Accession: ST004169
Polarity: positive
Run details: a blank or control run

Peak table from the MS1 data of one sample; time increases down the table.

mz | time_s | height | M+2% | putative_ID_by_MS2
124.087 | 1054 | 1.9e5 | - |
90.092 | 1064 | 9.0e5 | - |
88.076 | 1064 | 8.1e5 | - |
114.092 | 1064 | 7.7e5 | - |
88.113 | 1064 | 2.0e5 | - |
112.087 | 1066 | 4.8e5 | - |
141.113 | 1066 | 1.9e5 | - |
114.092 | 1073 | 7.8e5 | - |
112.087 | 1073 | 4.3e5 | - |
130.159 | 1073 | 2.9e5 | - |
143.040 | 1073 | 1.4e5 | - |
83.061 | 1075 | 1.3e6 | - |
81.045 | 1077 | 2.1e5 | - |
88.113 | 1081 | 1.9e5 | - |
95.061 | 1087 | 2.7e5 | - | C5H7N2+
112.087 | 1089 | 4.7e5 | - |
123.040 | 1089 | 2.1e5 | - |
143.040 | 1089 | 1.5e5 | - |
88.076 | 1096 | 7.9e5 | - |
102.128 | 1096 | 1.4e5 | - | C6H16N+
90.092 | 1098 | 8.2e5 | - |
81.045 | 1098 | 2.1e5 | - |
141.113 | 1102 | 1.8e5 | - |
81.045 | 1104 | 2.0e5 | - |
139.018 | 1107 | 3.5e5 | - |
83.061 | 1109 | 1.1e6 | - |
130.159 | 1109 | 2.8e5 | - |
97.040 | 1109 | 1.5e5 | - |
124.087 | 1111 | 1.7e5 | - |
102.128 | 1113 | 1.5e5 | - |
118.086 | 1115 | 3.2e6 | - |
88.113 | 1115 | 1.9e5 | - |
88.076 | 1117 | 7.7e5 | - |
143.040 | 1117 | 1.7e5 | - |
90.092 | 1119 | 8.0e5 | - |
81.045 | 1128 | 1.9e5 | - |
97.040 | 1128 | 1.5e5 | - |
118.086 | 1130 | 3.0e6 | - |
123.040 | 1130 | 2.1e5 | - |
112.087 | 1132 | 4.2e5 | - |
141.113 | 1136 | 1.6e5 | - |
88.076 | 1138 | 7.4e5 | - |
83.061 | 1140 | 1.2e6 | - |
81.045 | 1140 | 2.0e5 | - |
97.040 | 1147 | 1.5e5 | - |
141.113 | 1153 | 1.6e5 | - |
114.092 | 1155 | 6.8e5 | - |
81.045 | 1155 | 1.5e5 | - |
122.097 | 1157 | 4.7e5 | - |
139.018 | 1172 | 3.8e5 | - |
143.040 | 1172 | 2.0e5 | - |
88.076 | 1174 | 7.7e5 | - |
114.092 | 1174 | 7.3e5 | - |
88.113 | 1174 | 1.9e5 | - |
81.045 | 1174 | 1.7e5 | - |
130.159 | 1178 | 2.7e5 | - |
90.092 | 1182 | 7.8e5 | - |
123.040 | 1182 | 2.3e5 | - |
102.128 | 1182 | 1.4e5 | - | C6H16N+
83.061 | 1189 | 1.1e6 | - |
124.087 | 1189 | 1.6e5 | - |
81.045 | 1197 | 1.6e5 | - |
90.092 | 1199 | 7.6e5 | - |
81.045 | 1206 | 1.5e5 | - |
95.061 | 1212 | 2.0e5 | - | C5H7N2+
130.159 | 1215 | 3.1e5 | - |
141.113 | 1215 | 1.5e5 | - |
81.045 | 1221 | 1.4e5 | - |
95.061 | 1223 | 2.0e5 | - |
90.092 | 1225 | 7.7e5 | - |
139.018 | 1225 | 4.0e5 | - |
88.113 | 1227 | 1.7e5 | - |
95.061 | 1229 | 1.8e5 | - | C5H7N2+
83.061 | 1246 | 1.0e6 | - |
95.061 | 1257 | 1.7e5 | - | C5H7N2+
123.040 | 1264 | 2.1e5 | - |
88.076 | 1266 | 6.8e5 | - |
141.113 | 1266 | 1.4e5 | - |
83.061 | 1270 | 8.5e5 | - |
90.092 | 1272 | 8.6e5 | - |
114.092 | 1276 | 6.8e5 | - |
139.018 | 1285 | 3.9e5 | - |
123.040 | 1298 | 2.3e5 | - |
90.092 | 1300 | 6.8e5 | - |
130.159 | 1300 | 3.0e5 | - |
118.086 | 1302 | 2.0e6 | - |
83.061 | 1302 | 8.6e5 | - |
124.087 | 1302 | 1.4e5 | - |
130.159 | 1308 | 2.6e5 | - |
143.040 | 1317 | 2.3e5 | - |
95.061 | 1317 | 1.5e5 | - |
130.159 | 1319 | 2.8e5 | - |
83.061 | 1326 | 7.7e5 | - |
90.092 | 1326 | 6.8e5 | - |
112.087 | 1326 | 2.3e5 | - |
130.159 | 1339 | 2.8e5 | - |
88.113 | 1347 | 1.6e5 | - |
139.018 | 1356 | 4.0e5 | - |
164.067 | 1367 | 2.8e5 | - |
123.040 | 1369 | 2.2e5 | - |
